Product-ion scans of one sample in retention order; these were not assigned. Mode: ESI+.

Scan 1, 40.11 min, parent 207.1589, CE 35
mz <- c(132.948, 145.004, 150.994, 189.094)
intensity <- c(47, 29, 100, 7)

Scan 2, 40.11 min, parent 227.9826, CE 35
mz <- c(170.016, 186.909, 209.202, 210.201)
intensity <- c(4, 100, 6, 8)

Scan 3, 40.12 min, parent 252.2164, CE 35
mz <- c(176.105, 206.010, 207.130, 210.982, 234.084)
intensity <- c(5, 4, 100, 16, 17)

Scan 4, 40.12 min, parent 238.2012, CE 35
mz <- c(193.028, 219.992)
intensity <- c(100, 11)

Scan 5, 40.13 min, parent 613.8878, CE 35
mz <- c(356.091, 409.340, 515.930, 548.950, 551.029, 554.545, 557.563, 570.691, 573.045, 596.533)
intensity <- c(29, 79, 53, 29, 56, 69, 61, 54, 100, 81)

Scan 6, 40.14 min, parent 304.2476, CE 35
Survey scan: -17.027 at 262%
mz <- c(177.081, 183.078, 199.135, 215.097, 241.106, 259.079, 262.902, 263.808, 268.234, 280.778, 286.167, 286.970)
intensity <- c(5, 20, 6, 12, 100, 33, 57, 11, 6, 6, 51, 59)

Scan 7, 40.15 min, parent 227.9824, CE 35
mz <- c(186.980, 209.098, 209.985)
intensity <- c(100, 5, 6)

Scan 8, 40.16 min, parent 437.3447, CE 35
mz <- c(390.927, 391.971, 419.427)
intensity <- c(21, 100, 11)

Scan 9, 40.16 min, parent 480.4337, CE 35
mz <- c(152.960, 290.228, 346.737, 367.153, 371.653, 383.140, 407.431, 438.924, 444.440, 461.353, 462.405, 463.177, 470.745, 477.052)
intensity <- c(7, 21, 11, 21, 9, 14, 8, 24, 7, 14, 36, 100, 60, 14)

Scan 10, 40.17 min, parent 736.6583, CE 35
mz <- c(385.177, 395.286, 680.751, 682.768, 690.194, 699.030, 700.577)
intensity <- c(100, 41, 46, 41, 71, 99, 74)

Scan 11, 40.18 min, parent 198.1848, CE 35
mz <- c(68.909, 78.924, 80.982, 82.927, 93.028, 94.954, 97.031, 100.028, 107.010, 111.051, 114.059, 121.060, 128.094, 180.077)
intensity <- c(44, 23, 43, 74, 42, 38, 100, 27, 65, 42, 36, 50, 30, 23)

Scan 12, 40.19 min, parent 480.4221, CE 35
mz <- c(271.105, 381.122, 388.726, 393.311, 399.281, 417.139, 421.057, 434.122, 436.821, 438.759, 444.000, 453.101, 462.224, 463.060)
intensity <- c(20, 18, 21, 17, 40, 14, 19, 31, 19, 92, 19, 14, 88, 100)

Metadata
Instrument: LTQ-FT (Thermo Fisher Scientific)
This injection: blank injection
Study: LC-MS analysis of parsley
